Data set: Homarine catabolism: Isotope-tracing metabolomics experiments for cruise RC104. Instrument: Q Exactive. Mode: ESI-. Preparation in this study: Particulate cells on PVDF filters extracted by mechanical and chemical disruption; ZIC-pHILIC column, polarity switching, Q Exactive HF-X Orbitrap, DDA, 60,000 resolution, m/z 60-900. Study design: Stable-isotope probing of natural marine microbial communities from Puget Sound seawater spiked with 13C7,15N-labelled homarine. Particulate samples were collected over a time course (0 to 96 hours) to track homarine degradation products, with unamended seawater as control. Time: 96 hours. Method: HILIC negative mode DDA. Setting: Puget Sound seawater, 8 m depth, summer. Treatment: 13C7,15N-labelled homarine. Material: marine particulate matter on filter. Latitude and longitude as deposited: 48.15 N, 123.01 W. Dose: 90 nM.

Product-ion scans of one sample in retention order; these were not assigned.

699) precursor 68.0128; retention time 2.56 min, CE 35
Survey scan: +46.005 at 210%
50.002	0.41
65.997	0.02
68.013	1.00

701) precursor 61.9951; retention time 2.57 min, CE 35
60.992	0.01
61.987	1.00
61.995	0.47

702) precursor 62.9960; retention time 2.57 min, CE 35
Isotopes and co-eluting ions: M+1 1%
60.992	0.01
62.996	1.00

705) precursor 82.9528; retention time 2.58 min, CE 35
66.958	0.06
82.953	1.00

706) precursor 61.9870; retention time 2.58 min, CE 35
60.992	0.01
61.987	1.00
61.995	0.49

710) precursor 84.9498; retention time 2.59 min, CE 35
68.955	0.05
84.950	1.00

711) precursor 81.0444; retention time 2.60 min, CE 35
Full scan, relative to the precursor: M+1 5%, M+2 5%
64.018	0.05
65.013	0.19
81.045	1.00

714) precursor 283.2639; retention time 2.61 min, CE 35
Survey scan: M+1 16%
283.264	1.00

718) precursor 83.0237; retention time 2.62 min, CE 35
66.958	0.84
83.024	1.00

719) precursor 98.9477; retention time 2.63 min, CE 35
81.952	0.01
82.953	0.02
98.948	1.00

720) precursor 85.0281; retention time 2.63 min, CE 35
68.955	1.00
85.028	0.36

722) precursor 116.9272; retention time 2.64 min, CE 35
71.049	0.02
73.028	0.01
90.008	0.01
99.924	0.20
116.927	1.00

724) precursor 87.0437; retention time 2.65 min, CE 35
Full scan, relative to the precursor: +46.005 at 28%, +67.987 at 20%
65.968	0.04
74.991	0.03
75.066	0.03
87.044	1.00

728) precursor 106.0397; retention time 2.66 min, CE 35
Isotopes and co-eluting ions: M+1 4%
59.995	0.04
64.018	0.10
65.013	0.13
74.878	0.01
106.040	1.00

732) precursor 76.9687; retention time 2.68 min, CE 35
59.966	0.04
59.984	0.05
76.969	1.00

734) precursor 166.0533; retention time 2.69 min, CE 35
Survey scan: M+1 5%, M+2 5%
79.956	0.49
80.964	0.04
166.053	1.00

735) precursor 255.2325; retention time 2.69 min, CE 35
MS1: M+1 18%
167.032	0.01
255.233	1.00

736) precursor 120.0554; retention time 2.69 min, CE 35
62.972	0.02
65.997	0.02
66.090	0.01
69.010	0.02
76.945	0.02
79.029	0.05
93.045	0.02
105.032	0.02
120.056	1.00

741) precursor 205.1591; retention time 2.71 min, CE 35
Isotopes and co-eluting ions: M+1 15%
56.995	0.05
59.013	0.01
59.984	0.01
72.968	0.01
166.053	0.04
189.128	0.01
205.159	1.00

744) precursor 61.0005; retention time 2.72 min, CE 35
60.992	1.00

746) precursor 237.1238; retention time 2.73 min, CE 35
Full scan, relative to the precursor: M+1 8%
60.959	0.01
61.008	0.01
74.893	0.01
94.979	0.01
96.110	0.01
126.904	0.02
137.071	0.01
150.083	0.01
193.134	0.06
217.881	0.03
217.894	0.01
229.993	0.01
237.124	1.00

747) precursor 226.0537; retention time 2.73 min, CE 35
57.033	1.00
61.987	0.04
63.961	0.03
64.969	0.05
69.021	0.03
92.049	0.07
93.033	0.04
138.140	0.03
141.001	0.29
153.953	0.03
156.011	0.99
186.187	0.03
209.154	0.03
226.054	0.55

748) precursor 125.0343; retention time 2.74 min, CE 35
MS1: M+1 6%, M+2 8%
68.924	0.01
69.033	0.01
79.956	0.03
81.033	0.02
83.994	0.01
96.959	1.00
97.028	0.02
107.905	0.01
125.034	0.27

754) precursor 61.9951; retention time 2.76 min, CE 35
60.992	0.01
61.987	1.00
61.995	0.46

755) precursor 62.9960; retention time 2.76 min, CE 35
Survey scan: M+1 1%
62.996	1.00

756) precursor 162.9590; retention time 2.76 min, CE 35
56.995	1.00
60.992	0.03
65.013	0.02
66.008	0.02
79.956	0.03
82.040	0.04
95.060	0.02
98.930	0.03
119.049	0.03
120.043	0.04
120.056	0.04
121.040	0.03
121.051	0.22
121.076	0.02
122.966	0.45
135.044	0.02
136.050	0.05
140.977	0.29
148.052	0.02
162.959	0.10

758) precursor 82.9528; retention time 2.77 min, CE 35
66.958	0.05
81.033	0.01
82.953	1.00

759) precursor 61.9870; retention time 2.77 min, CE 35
60.992	0.01
61.987	1.00
61.995	0.49

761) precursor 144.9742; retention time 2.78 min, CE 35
68.934	0.14
71.908	0.20
99.080	0.42
118.040	1.00
144.976	0.20

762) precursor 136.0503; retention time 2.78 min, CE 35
59.959	0.29
64.969	0.35
67.029	0.62
68.987	0.28
79.105	0.31
92.927	0.39
93.033	0.37
96.031	0.33
106.040	0.38
136.050	1.00

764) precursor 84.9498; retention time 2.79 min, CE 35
68.955	0.05
84.950	1.00

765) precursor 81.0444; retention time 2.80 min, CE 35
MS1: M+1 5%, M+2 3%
64.018	0.05
65.013	0.17
69.090	0.01
81.045	1.00

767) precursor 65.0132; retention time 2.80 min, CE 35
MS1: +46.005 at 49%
57.975	0.01
65.013	1.00

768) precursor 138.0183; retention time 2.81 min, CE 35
67.957	0.05
96.055	0.07
108.020	0.31
115.920	0.07
138.018	1.00

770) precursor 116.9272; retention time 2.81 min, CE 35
71.049	0.02
73.028	0.01
90.008	0.01
99.924	0.19
116.927	1.00

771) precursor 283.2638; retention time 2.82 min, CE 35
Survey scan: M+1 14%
215.736	0.01
283.264	1.00

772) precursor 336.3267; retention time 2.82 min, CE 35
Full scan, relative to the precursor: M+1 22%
58.029	0.04
65.984	0.02
66.024	0.02
82.953	0.02
84.950	0.03
135.175	0.02
221.150	0.03
221.161	0.04
336.327	1.00

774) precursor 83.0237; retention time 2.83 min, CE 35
66.958	0.98
83.024	1.00

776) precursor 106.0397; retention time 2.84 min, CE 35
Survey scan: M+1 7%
59.995	0.02
64.018	0.11
65.013	0.14
79.029	0.01
106.040	1.00

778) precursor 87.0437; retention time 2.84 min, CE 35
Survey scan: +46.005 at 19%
64.015	0.03
68.970	0.03
72.106	0.03
87.044	1.00

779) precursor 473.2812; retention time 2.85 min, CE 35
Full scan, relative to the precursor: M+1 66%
50.932	0.01
55.009	0.01
64.901	0.01
68.976	0.01
72.003	0.01
72.026	0.01
150.813	0.01
196.781	0.01
205.159	0.07
220.095	0.01
238.769	0.01
250.857	0.01
256.253	0.01
317.863	0.01
457.252	0.03
458.257	0.01
473.282	1.00

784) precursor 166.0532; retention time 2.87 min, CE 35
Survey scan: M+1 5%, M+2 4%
79.956	0.50
80.964	0.04
166.053	1.00

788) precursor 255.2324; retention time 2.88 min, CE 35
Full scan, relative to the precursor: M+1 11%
167.032	0.01
255.233	1.00

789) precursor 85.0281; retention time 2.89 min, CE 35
68.955	1.00
85.028	0.29

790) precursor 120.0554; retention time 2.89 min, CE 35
51.909	0.02
61.987	0.02
79.029	0.05
120.055	1.00

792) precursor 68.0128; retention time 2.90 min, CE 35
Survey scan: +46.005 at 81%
50.002	0.41
61.727	0.01
65.997	0.02
68.013	1.00

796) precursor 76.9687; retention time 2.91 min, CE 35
59.966	0.04
59.984	0.04
76.969	1.00

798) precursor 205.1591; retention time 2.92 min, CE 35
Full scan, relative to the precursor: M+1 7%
56.995	0.05
59.012	0.01
59.984	0.01
166.054	0.03
189.128	0.01
205.159	1.00

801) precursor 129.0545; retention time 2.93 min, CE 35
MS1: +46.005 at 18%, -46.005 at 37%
50.062	0.30
53.037	0.30
54.064	0.27
59.013	0.41
65.013	0.44
69.061	0.37
85.028	0.54
85.065	1.00
96.079	0.37
99.057	0.33
111.044	0.66
113.135	0.38
129.055	0.88

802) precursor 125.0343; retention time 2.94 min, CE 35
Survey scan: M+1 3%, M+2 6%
65.997	0.02
79.956	0.01
81.033	0.01
96.959	1.00
97.028	0.01
125.034	0.48

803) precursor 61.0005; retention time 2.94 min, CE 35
60.992	1.00
